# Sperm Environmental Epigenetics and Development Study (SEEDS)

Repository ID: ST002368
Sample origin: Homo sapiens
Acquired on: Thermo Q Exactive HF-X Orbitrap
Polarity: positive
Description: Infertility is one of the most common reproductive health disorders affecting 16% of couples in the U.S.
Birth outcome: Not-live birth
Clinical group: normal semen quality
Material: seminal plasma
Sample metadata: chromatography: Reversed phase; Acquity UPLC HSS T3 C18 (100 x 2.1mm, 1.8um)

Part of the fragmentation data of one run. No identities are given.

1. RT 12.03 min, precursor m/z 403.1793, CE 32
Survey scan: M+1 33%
<peaks>
389.1642=43%
371.1527=100%
353.1495=8%
133.9828=5%
</peaks>

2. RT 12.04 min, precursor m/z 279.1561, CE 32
<peaks>
265.9392=15%
265.0265=15%
251.0768=13%
247.0139=17%
235.0136=26%
233.0713=20%
232.9275=38%
219.0987=23%
219.0519=60%
214.9163=12%
208.8844=23%
201.0825=13%
201.0467=79%
158.9269=11%
149.0234=100%
132.8757=13%
84.9598=38%
80.9480=11%
</peaks>

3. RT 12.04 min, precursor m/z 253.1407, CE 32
<peaks>
253.1370=55%
238.9455=46%
221.1528=68%
206.9250=14%
175.0069=24%
98.9849=13%
84.9595=100%
57.0704=13%
</peaks>

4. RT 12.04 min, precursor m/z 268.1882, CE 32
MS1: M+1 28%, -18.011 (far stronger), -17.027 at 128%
<peaks>
268.1910=100%
250.1779=54%
240.9110=16%
84.9596=22%
80.9482=15%
62.0294=10%
</peaks>

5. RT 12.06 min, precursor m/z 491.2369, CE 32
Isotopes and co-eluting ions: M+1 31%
<peaks>
491.2357=100%
445.2283=19%
435.1709=11%
391.1397=4%
379.1112=13%
253.0818=7%
181.0569=9%
80.9475=5%
</peaks>

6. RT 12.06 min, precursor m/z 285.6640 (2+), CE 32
<peaks>
289.1240=50%
271.8881=52%
271.1187=55%
258.8764=25%
257.8760=28%
256.8837=46%
240.8703=24%
238.9393=21%
238.8698=54%
162.1118=48%
145.0652=28%
144.1028=38%
139.6264=19%
130.0872=88%
105.1980=19%
84.9599=100%
76.0389=26%
69.0702=24%
</peaks>

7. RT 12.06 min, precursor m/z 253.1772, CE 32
<peaks>
238.9468=37%
225.1501=31%
224.9330=15%
221.1525=100%
175.0071=14%
172.0929=11%
163.0072=14%
98.9847=19%
84.9597=78%
81.0934=12%
80.9482=10%
73.0089=10%
</peaks>

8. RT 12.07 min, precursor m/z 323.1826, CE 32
<peaks>
323.1862=74%
308.9352=70%
290.9271=10%
277.0966=17%
252.8720=14%
248.8756=15%
236.8810=13%
226.8933=12%
224.8788=17%
220.8845=23%
218.8678=63%
208.8833=100%
206.8681=24%
202.8735=10%
190.8737=50%
102.9485=11%
84.9379=15%
72.9372=26%
</peaks>

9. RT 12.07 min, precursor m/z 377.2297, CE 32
<peaks>
359.2349=83%
349.4140=100%
258.1139=56%
80.9479=62%
61.9340=57%
</peaks>

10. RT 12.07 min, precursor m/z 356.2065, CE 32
<peaks>
165.0915=64%
120.8705=46%
86.0966=100%
81.0703=62%
</peaks>

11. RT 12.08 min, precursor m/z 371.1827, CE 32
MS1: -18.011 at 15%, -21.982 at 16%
<peaks>
371.1796=100%
353.1691=6%
322.9543=4%
310.9348=3%
302.7743=3%
202.8736=4%
80.9480=3%
</peaks>

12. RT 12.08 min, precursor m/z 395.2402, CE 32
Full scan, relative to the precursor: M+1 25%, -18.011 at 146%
<peaks>
395.2444=100%
347.3896=2%
215.8097=2%
80.9482=3%
</peaks>

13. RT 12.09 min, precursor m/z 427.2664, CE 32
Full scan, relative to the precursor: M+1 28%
<peaks>
427.2674=100%
269.0496=3%
69.6966=3%
</peaks>

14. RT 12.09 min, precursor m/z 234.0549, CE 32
<peaks>
220.0279=28%
202.0497=100%
192.0608=21%
174.0518=71%
173.0492=27%
165.9907=16%
158.9741=31%
156.0417=30%
145.0502=89%
142.9790=20%
124.0736=16%
118.9417=16%
116.9645=22%
90.9479=33%
89.9412=17%
84.9597=47%
72.9369=33%
55.9346=25%
</peaks>

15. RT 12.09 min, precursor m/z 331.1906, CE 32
<peaks>
313.1803=100%
295.1715=27%
277.1606=16%
237.1280=20%
217.1246=15%
199.1120=16%
183.0821=13%
171.1375=11%
171.0815=18%
159.0813=19%
98.9845=23%
84.9599=17%
</peaks>

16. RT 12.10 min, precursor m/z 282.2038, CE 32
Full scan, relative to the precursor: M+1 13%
<peaks>
282.2047=62%
250.1778=100%
</peaks>

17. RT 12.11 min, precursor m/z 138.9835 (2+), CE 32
<peaks>
169.3450=100%
132.5939=82%
128.4671=84%
90.1205=84%
54.6976=86%
</peaks>

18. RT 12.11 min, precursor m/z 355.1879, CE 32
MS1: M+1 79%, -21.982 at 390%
<peaks>
355.1885=100%
335.9853=3%
285.1462=6%
246.0904=3%
115.0740=2%
84.9605=3%
</peaks>

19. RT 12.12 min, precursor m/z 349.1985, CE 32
<peaks>
279.0644=100%
171.0056=18%
137.0459=28%
99.0782=15%
</peaks>

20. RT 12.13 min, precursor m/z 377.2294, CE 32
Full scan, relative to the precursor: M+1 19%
<peaks>
377.2298=100%
359.2176=1%
</peaks>

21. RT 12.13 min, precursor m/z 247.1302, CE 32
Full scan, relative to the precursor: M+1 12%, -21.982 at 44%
<peaks>
247.1274=100%
233.0418=29%
232.9264=20%
219.0910=11%
219.0262=26%
218.9551=8%
215.0288=9%
214.9189=7%
204.9372=7%
203.0331=10%
201.0166=16%
189.0169=13%
186.9222=7%
184.9125=14%
183.9126=7%
171.0064=9%
158.9282=10%
84.9596=10%
</peaks>

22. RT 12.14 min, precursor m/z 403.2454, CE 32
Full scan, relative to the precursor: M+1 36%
<peaks>
403.2462=100%
389.1678=2%
385.2325=2%
371.1550=4%
106.9054=1%
</peaks>

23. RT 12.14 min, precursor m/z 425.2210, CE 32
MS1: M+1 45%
<peaks>
411.2057=34%
393.1951=100%
375.1845=34%
357.1754=9%
305.1849=7%
241.0756=5%
</peaks>

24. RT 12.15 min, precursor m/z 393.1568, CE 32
<peaks>
379.2064=10%
375.1836=100%
357.1728=20%
323.1887=8%
321.1394=14%
305.1786=18%
243.0903=7%
241.0758=11%
225.0812=5%
223.0635=9%
189.0051=7%
124.1409=5%
90.0236=4%
</peaks>

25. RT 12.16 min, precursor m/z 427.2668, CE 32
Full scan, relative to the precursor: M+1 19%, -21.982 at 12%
<peaks>
427.2672=100%
413.1820=1%
395.1658=2%
302.7771=1%
175.1288=1%
80.9481=1%
77.0441=1%
75.0277=1%
</peaks>

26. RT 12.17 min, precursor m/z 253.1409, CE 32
<peaks>
253.1397=100%
238.9472=14%
224.9305=4%
221.1515=23%
211.1489=4%
183.1177=5%
175.0068=6%
163.0070=6%
159.9082=3%
144.9977=4%
123.0426=6%
98.9845=6%
84.9596=22%
</peaks>

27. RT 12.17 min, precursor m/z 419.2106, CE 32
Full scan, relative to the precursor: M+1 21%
<peaks>
419.2163=100%
401.2083=24%
387.2305=7%
387.1213=27%
383.1880=10%
373.1729=5%
369.1361=8%
368.8711=6%
302.8054=7%
295.1211=9%
173.8614=5%
</peaks>

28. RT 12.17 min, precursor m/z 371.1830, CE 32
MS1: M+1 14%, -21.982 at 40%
<peaks>
353.1675=100%
322.9594=38%
</peaks>

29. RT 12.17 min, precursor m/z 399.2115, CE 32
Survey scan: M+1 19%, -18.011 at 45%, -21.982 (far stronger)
<peaks>
399.2127=100%
381.1910=27%
312.2229=5%
111.0456=7%
84.0282=5%
80.0396=5%
</peaks>

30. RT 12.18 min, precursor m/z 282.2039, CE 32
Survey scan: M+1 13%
<peaks>
264.1842=6%
250.1779=100%
212.1149=6%
</peaks>

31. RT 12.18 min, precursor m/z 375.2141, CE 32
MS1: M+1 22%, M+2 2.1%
<peaks>
375.2143=100%
357.2038=4%
</peaks>

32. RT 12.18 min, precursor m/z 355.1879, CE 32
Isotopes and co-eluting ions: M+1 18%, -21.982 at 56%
<peaks>
355.1879=100%
322.1756=1%
321.1770=1%
304.1688=1%
303.1647=1%
285.1461=1%
199.0210=1%
67.0541=1%
</peaks>

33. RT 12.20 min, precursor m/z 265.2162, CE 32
<peaks>
265.2195=100%
247.2054=29%
229.1951=22%
205.1951=28%
181.1224=34%
167.1067=28%
163.1120=40%
149.0964=62%
145.1015=24%
135.1167=35%
131.0856=32%
121.1013=79%
109.1013=27%
107.0857=59%
95.0856=60%
93.0699=54%
81.0700=71%
67.0544=50%
</peaks>

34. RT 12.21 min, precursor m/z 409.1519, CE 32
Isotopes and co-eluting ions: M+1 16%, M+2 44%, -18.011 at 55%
<peaks>
391.1729=100%
377.1979=7%
373.1702=45%
321.1649=7%
319.1202=11%
303.1657=12%
265.0721=45%
211.0274=9%
209.0107=15%
203.0210=31%
185.0110=62%
183.0343=10%
182.9956=8%
181.0148=7%
165.0217=8%
157.0167=7%
140.9832=8%
131.0004=27%
</peaks>

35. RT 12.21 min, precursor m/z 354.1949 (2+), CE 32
<peaks>
391.1792=85%
374.1734=14%
373.1689=95%
354.1960=23%
347.1925=28%
329.1724=12%
321.1743=73%
317.2123=11%
304.1632=14%
303.1634=100%
299.2003=12%
263.2010=28%
245.1900=15%
161.1330=10%
105.0699=11%
93.0698=11%
81.0701=13%
67.0546=14%
</peaks>

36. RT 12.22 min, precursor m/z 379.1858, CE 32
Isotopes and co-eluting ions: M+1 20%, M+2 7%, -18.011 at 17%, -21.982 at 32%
<peaks>
379.1824=96%
377.1909=38%
361.1751=100%
359.1723=5%
269.1142=8%
199.0340=4%
</peaks>

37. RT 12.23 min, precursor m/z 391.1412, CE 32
<peaks>
377.1915=17%
373.1683=100%
355.1600=21%
347.1884=8%
321.1765=25%
303.1641=31%
283.0881=11%
265.0664=31%
247.1037=9%
239.0573=15%
221.0479=11%
211.0294=10%
203.0226=8%
193.0183=8%
185.0112=16%
183.0328=19%
165.0223=15%
149.0239=29%
</peaks>

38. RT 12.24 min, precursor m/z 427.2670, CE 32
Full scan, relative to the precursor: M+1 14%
<peaks>
427.2673=100%
395.1738=2%
106.8247=1%
106.8079=1%
</peaks>

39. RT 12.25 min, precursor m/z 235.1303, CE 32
<peaks>
235.1278=100%
221.0292=3%
220.9049=3%
207.0520=8%
206.9272=5%
202.9795=2%
202.8981=2%
189.0424=6%
188.9671=4%
179.1046=4%
145.0173=2%
119.0855=2%
100.9901=2%
95.0850=3%
84.9591=8%
</peaks>

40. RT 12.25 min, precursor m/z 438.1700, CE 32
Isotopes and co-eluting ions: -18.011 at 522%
<peaks>
404.3904=66%
388.1367=82%
203.8811=100%
80.9489=71%
</peaks>

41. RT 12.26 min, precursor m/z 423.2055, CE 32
<peaks>
409.1912=29%
391.1815=100%
373.1657=43%
355.1576=12%
303.1668=10%
278.8426=9%
239.0568=9%
228.2656=6%
179.1931=6%
</peaks>

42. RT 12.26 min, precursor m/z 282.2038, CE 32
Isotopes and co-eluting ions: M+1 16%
<peaks>
282.2056=63%
250.1777=100%
</peaks>

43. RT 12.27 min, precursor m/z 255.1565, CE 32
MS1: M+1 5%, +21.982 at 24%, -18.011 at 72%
<peaks>
255.1571=100%
241.0478=2%
240.9382=2%
227.0262=1%
226.9861=1%
225.0422=1%
223.0651=1%
222.9937=3%
213.0098=2%
208.9795=2%
203.9380=1%
196.9195=2%
194.9997=1%
190.9681=1%
164.9894=1%
139.0736=2%
84.9599=5%
80.9481=1%
</peaks>

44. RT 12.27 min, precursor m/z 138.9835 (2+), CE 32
<peaks>
129.6433=100%
122.1844=74%
63.7744=81%
60.4246=64%
</peaks>

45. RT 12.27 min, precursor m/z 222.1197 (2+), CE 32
<peaks>
227.0241=9%
225.0431=100%
207.0315=8%
84.9598=4%
</peaks>

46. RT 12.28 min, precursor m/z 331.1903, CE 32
<peaks>
314.9671=12%
313.1811=100%
295.1669=22%
219.0910=14%
183.1206=13%
171.0796=17%
159.0812=19%
117.0696=13%
98.9837=40%
95.0847=11%
</peaks>

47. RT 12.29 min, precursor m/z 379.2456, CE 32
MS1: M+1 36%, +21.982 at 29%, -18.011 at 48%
<peaks>
361.2414=100%
280.1938=96%
80.9476=85%
</peaks>

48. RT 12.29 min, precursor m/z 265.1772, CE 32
<peaks>
251.0068=58%
237.9089=71%
236.9585=47%
232.9962=39%
227.9535=56%
224.8772=30%
220.9960=100%
208.8833=47%
206.8693=32%
202.9842=92%
190.9881=33%
146.9751=32%
93.0681=26%
84.9599=73%
81.0375=27%
72.9370=33%
</peaks>

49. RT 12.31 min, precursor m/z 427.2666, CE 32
<peaks>
427.2706=100%
365.1431=8%
309.0772=8%
265.0894=5%
239.0742=34%
217.0347=5%
205.0182=15%
201.0256=6%
187.0070=28%
185.0112=6%
183.0117=30%
175.0087=5%
132.9963=11%
113.9527=5%
</peaks>

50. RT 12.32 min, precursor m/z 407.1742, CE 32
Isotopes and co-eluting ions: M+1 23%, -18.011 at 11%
<peaks>
407.1712=14%
363.1834=26%
345.1735=100%
183.0334=9%
165.0229=5%
</peaks>

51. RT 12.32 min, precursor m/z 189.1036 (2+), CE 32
<peaks>
289.1128=6%
173.0916=13%
164.0851=5%
161.0973=11%
157.0178=7%
156.9575=11%
142.9400=76%
133.1014=7%
133.0641=6%
124.9293=100%
122.9144=6%
119.0836=7%
106.9630=7%
104.9478=10%
92.9501=6%
84.9597=65%
81.0700=7%
56.9651=7%
</peaks>

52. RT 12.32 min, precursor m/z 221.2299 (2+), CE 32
<peaks>
296.2958=19%
207.0116=21%
203.2239=49%
203.1075=22%
175.0046=88%
163.0056=99%
161.0167=46%
160.9873=22%
144.9962=31%
129.1391=100%
112.1122=63%
99.0802=22%
95.0860=25%
93.6026=23%
90.9768=22%
84.9601=43%
71.0859=21%
57.0705=28%
</peaks>

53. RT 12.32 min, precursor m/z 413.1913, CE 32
<peaks>
413.1868=100%
395.1903=9%
381.1983=6%
377.1706=4%
369.2041=10%
352.9105=4%
351.1904=87%
329.2083=28%
301.1393=24%
189.0166=8%
172.0475=14%
171.0047=7%
116.9931=11%
77.9689=10%
</peaks>

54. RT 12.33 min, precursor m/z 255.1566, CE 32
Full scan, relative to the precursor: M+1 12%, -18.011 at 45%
<peaks>
255.1573=100%
241.0385=5%
240.9359=4%
227.0262=3%
225.0453=2%
223.0626=3%
222.9944=6%
213.0099=6%
208.9782=5%
199.1121=2%
196.9195=4%
194.9977=4%
190.9678=2%
168.9250=3%
164.9903=3%
139.0724=4%
98.9839=4%
84.9600=13%
</peaks>

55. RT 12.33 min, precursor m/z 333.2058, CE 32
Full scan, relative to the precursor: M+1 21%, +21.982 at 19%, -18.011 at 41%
<peaks>
333.2101=100%
315.1953=83%
297.1861=34%
291.1975=15%
287.2008=32%
273.1851=84%
269.1903=22%
255.1767=16%
245.1915=26%
199.1116=13%
185.0962=12%
171.1170=16%
161.0970=13%
157.1010=16%
145.1013=14%
143.0865=15%
131.0854=13%
119.0859=13%
</peaks>

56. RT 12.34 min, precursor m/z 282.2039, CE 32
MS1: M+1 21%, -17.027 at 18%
<peaks>
282.2059=67%
253.8811=4%
250.1781=100%
</peaks>

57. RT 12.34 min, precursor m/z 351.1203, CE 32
<peaks>
351.1207=100%
333.2054=13%
322.9567=10%
315.1957=10%
304.9406=7%
297.1869=6%
287.2005=7%
274.9791=44%
273.1843=11%
272.9824=22%
269.1874=4%
245.1924=5%
220.8842=6%
218.8685=11%
215.0237=3%
202.8710=8%
196.9746=5%
139.0155=16%
</peaks>

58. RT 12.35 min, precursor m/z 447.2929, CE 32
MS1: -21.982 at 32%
<peaks>
447.2955=100%
429.2222=6%
371.1669=7%
353.1613=7%
333.1177=3%
302.7775=3%
94.0104=3%
80.9479=4%
</peaks>

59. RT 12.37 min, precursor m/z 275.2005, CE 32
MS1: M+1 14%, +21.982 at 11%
<peaks>
275.2028=100%
257.1908=12%
229.1965=10%
191.1068=61%
165.0921=7%
161.1333=7%
159.1167=7%
147.1169=12%
145.1010=15%
133.1013=9%
131.0859=7%
119.0856=14%
105.0699=16%
95.0858=7%
93.0698=6%
91.0544=10%
81.0700=7%
67.0544=6%
</peaks>

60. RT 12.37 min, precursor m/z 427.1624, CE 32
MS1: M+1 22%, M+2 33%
<peaks>
409.1681=9%
395.1952=8%
365.1617=100%
347.1900=16%
323.1145=11%
246.9229=10%
243.0543=9%
228.9110=8%
206.8924=9%
199.0278=7%
189.0057=23%
185.0121=11%
174.9909=24%
173.0117=9%
170.9963=10%
170.9146=7%
169.0177=7%
157.0166=10%
</peaks>
